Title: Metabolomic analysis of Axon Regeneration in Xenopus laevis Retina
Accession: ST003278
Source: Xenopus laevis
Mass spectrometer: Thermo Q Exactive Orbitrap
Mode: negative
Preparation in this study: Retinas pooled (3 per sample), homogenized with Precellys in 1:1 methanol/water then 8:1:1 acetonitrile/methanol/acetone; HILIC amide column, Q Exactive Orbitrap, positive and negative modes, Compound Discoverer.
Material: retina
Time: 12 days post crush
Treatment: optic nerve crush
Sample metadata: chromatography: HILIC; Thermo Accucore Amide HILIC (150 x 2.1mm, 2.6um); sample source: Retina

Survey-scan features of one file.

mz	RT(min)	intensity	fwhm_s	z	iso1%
217.8599	4.55	1.1e4	5	-	-
128.8771	4.55	1.1e4	5	-	-
261.8135	4.55	1.1e4	4	-	-
465.7190	4.55	1.1e4	4	-	-
94.9239	4.55	1.0e4	4	-	-
220.8140	4.55	1.0e4	5	-	-
181.8385	4.55	9.6e3	5	-	-
186.0015	4.55	9.0e3	4	-	-
238.9317	4.55	8.9e3	8	-	-
125.8719	4.55	8.8e3	4	-	-
174.8643	4.55	8.8e3	4	-	-
181.8993	4.55	8.8e3	6	-	-
204.9436	4.55	8.6e3	5	-	-
208.8369	4.55	8.6e3	5	-	-
165.8433	4.55	8.3e3	6	-	-
138.9200	4.55	8.3e3	6	-	-
503.7176	4.55	8.2e3	5	-	-
145.9409	4.55	7.9e3	6	-	-
186.0712	4.55	7.8e3	5	-	-
231.9316	4.55	7.5e3	7	-	-
127.8691	4.55	7.2e3	4	-	-
297.8694	4.55	7.1e3	7	-	-
110.9989	4.55	7.1e3	5	-	-
206.8398	4.55	7.1e3	6	-	-
267.8482	4.55	6.9e3	13	-	-
118.9297	4.55	6.7e3	4	-	-
473.7069	4.55	6.1e3	5	-	-
108.9009	4.55	6.1e3	6	-	-
96.9589	4.55	6.0e3	6	-	-
239.7604	4.55	5.8e3	4	-	-
135.9120	4.55	5.8e3	5	-	-
309.9585	4.55	5.7e3	6	-	-
110.8980	4.55	5.6e3	5	-	-
192.9284	4.55	5.6e3	5	-	-
222.8112	4.55	5.5e3	6	-	-
131.0352	4.55	5.4e3	7	-	-
184.8859	4.55	5.1e3	7	-	-
164.0040	4.55	5.0e3	6	-	-
129.9748	4.55	4.8e3	16	-	-
191.8546	4.55	4.7e3	8	-	-
117.0182	4.55	4.6e3	6	-	-
94.9893	4.55	4.5e3	7	-	-
203.9467	4.55	4.5e3	8	-	-
247.8903	4.55	4.4e3	8	-	-
188.9327	4.55	4.4e3	10	-	-
182.8995	4.55	4.4e3	4	-	-
223.7984	4.57	2.2e4	5	1	20
157.8702	4.57	1.3e4	5	-	-
352.0729	4.57	7.3e3	5	-	-
127.0003	4.57	5.6e3	6	-	-
273.8275	4.57	4.9e3	5	-	-
158.9902	4.67	6.4e4	4	-	-
123.9010	4.67	4.9e4	8	-	-
92.0058	4.69	5.7e4	4	-	-
190.9278	4.69	5.0e4	3	-	-
195.8155	4.69	4.5e4	7	-	-
91.0022	4.69	4.2e4	8	-	-
84.9499	4.69	4.0e4	5	-	-
223.8491	4.69	3.5e4	4	-	-
105.0181	4.69	2.8e4	3	-	-
179.8411	4.69	2.7e4	6	-	-
92.9268	4.69	2.6e4	4	-	-
93.0066	4.69	2.3e4	4	-	-
180.9723	4.69	2.0e4	4	-	-
94.9238	4.69	1.5e4	5	-	-
265.8510	4.69	1.3e4	4	-	-
195.8174	4.69	1.2e4	6	-	-
135.9700	4.69	1.1e4	4	-	-
157.8622	4.69	1.1e4	3	-	-
96.9589	4.69	9.5e3	7	-	-
176.0421	4.69	7.9e3	4	-	-
181.8383	4.69	7.5e3	4	-	-
166.8328	4.72	2.4e4	6	-	-
80.9732	4.74	4.4e3	10	-	-
199.7995	4.77	1.8e4	5	-	-
199.8096	4.77	1.7e4	6	-	-
197.8151	4.77	9.4e3	18	-	-
162.8415	4.77	7.2e3	26	-	-
181.8382	4.77	7.0e3	3	-	-
197.7979	4.77	6.2e3	6	-	-
156.0558	4.79	4.5e3	12	-	-
195.8062	4.81	3.6e4	23	-	-
138.8591	4.81	2.0e4	4	-	-
199.8002	4.81	1.9e4	6	-	-
105.9592	4.81	6.3e3	16	-	-
158.9902	4.83	4.5e4	15	-	-
199.8104	4.83	1.1e4	9	-	-
177.8648	4.83	5.8e3	7	-	-
443.6784	4.88	6.4e4	14	-	-
200.8049	4.88	6.1e4	12	-	-
159.8443	4.88	6.0e4	8	-	-
166.8324	4.88	5.0e4	15	-	-
413.6501	4.88	4.7e4	14	-	-
411.6530	4.88	4.3e4	15	-	-
259.8164	4.88	3.9e4	5	-	-
190.9279	4.88	3.7e4	5	-	-
467.7156	4.88	3.5e4	9	-	-
415.6471	4.88	3.1e4	20	-	-
471.7096	4.88	2.5e4	14	-	-
445.6755	4.88	2.5e4	14	-	-
92.9268	4.88	1.9e4	5	-	-
179.8412	4.88	1.8e4	16	-	-
465.7188	4.88	1.3e4	14	-	-
182.8960	4.88	1.0e4	9	-	-
164.8388	4.88	7.4e3	4	-	-
418.6055	4.88	7.4e3	10	-	-
452.6797	4.88	6.8e3	5	-	-
157.8622	4.88	6.0e3	14	-	-
447.6726	4.88	5.7e3	12	-	-
244.0956	4.88	5.1e3	8	-	-
181.8383	4.88	4.9e3	3	-	-
456.6736	4.88	4.8e3	13	-	-
82.9706	4.90	7.3e4	13	-	-
409.6561	4.90	1.9e4	15	-	-
102.9556	4.90	1.7e4	3	-	-
417.6442	4.90	1.6e4	15	-	-
94.9238	4.90	1.2e4	5	-	-
189.8574	4.90	1.1e4	12	-	-
256.8219	4.90	1.0e4	6	-	-
267.8482	4.90	7.4e3	17	-	-
316.9481	4.90	6.9e3	9	-	-
454.6767	4.90	6.8e3	23	-	-
137.0081	4.90	6.7e3	6	-	-
206.8397	4.90	6.5e3	5	-	-
437.6875	4.95	5.3e4	14	1	4
82.9528	4.95	4.3e4	5	-	-
469.7126	4.95	3.8e4	14	-	-
473.7066	4.95	1.3e4	4	-	-
157.8716	4.95	1.0e4	6	-	-
164.9265	4.95	1.0e4	8	-	-
265.8510	4.95	9.8e3	7	-	-
258.8189	4.95	9.0e3	5	-	-
221.8002	4.95	8.3e3	5	-	-
164.8388	4.95	7.8e3	3	-	-
416.6084	4.95	7.5e3	9	-	-
68.9944	4.95	7.5e3	6	-	-
208.9341	4.95	7.1e3	28	-	-
419.6413	4.95	5.8e3	9	-	-
204.9435	4.95	5.5e3	9	-	-
420.6026	4.95	4.9e3	8	-	-
442.6822	4.95	4.8e3	13	-	-
414.6119	4.95	4.5e3	6	-	-
158.8458	5.02	4.9e4	7	-	-
82.9706	5.12	7.8e4	4	-	-
190.9279	5.12	6.1e4	4	-	-
209.8333	5.12	5.3e4	4	-	-
180.8989	5.12	4.6e4	3	-	-
166.8324	5.12	4.3e4	10	-	-
92.9268	5.12	3.9e4	4	-	-
172.8671	5.12	3.5e4	4	-	-
180.9723	5.12	2.9e4	4	-	-
94.9238	5.12	2.7e4	4	-	-
189.9309	5.12	2.1e4	4	-	-
187.8604	5.12	1.9e4	6	-	-
179.9020	5.12	1.8e4	4	-	-
248.9604	5.12	1.6e4	4	-	-
182.8960	5.12	1.6e4	4	-	-
189.8574	5.12	1.4e4	4	-	-
104.9527	5.12	1.3e4	5	-	-
170.9434	5.12	1.3e4	6	-	-
265.8509	5.12	1.3e4	4	-	-
126.8799	5.12	1.2e4	4	-	-
136.9088	5.12	1.1e4	5	-	-
146.9376	5.12	9.7e3	4	-	-
164.9265	5.12	9.6e3	6	-	-
316.9480	5.12	8.9e3	4	-	-
150.8857	5.12	8.7e3	5	-	-
238.8581	5.12	7.9e3	5	-	-
256.8219	5.12	7.4e3	5	-	-
258.8188	5.12	7.2e3	5	-	-
248.8870	5.12	7.0e3	6	-	-
267.8481	5.12	6.9e3	6	-	-
244.0957	5.12	6.8e3	5	-	-
152.8828	5.12	6.7e3	5	-	-
220.7974	5.12	6.5e3	12	-	-
204.9436	5.12	6.4e3	5	-	-
128.8770	5.12	6.2e3	4	-	-
238.9315	5.12	5.8e3	10	-	-
174.8641	5.12	5.7e3	6	-	-
237.8612	5.12	5.6e3	6	-	-
258.9159	5.12	5.5e3	9	-	-
384.9357	5.12	5.4e3	10	-	-
164.8388	5.12	5.2e3	5	-	-
217.8653	5.12	5.2e3	4	-	-
164.8382	5.12	5.1e3	3	-	-
119.9459	5.12	4.8e3	6	-	-
242.9434	5.12	4.7e3	4	-	-
172.9405	5.12	4.6e3	6	-	-
140.9117	5.12	4.5e3	6	-	-
239.8583	5.12	4.5e3	6	-	-
218.8003	5.12	4.5e3	6	-	-
128.9585	5.26	3.7e4	5	-	-
118.9296	5.26	1.6e4	8	-	-
108.9007	5.26	8.3e3	5	-	-
164.8353	5.30	6.2e4	5	-	-
92.0057	5.33	1.1e4	8	-	-
105.0181	5.33	8.5e3	8	-	-
128.9585	5.46	7.0e4	6	1	3
180.9723	5.46	2.2e4	6	-	-
197.8074	5.46	1.3e4	8	-	-
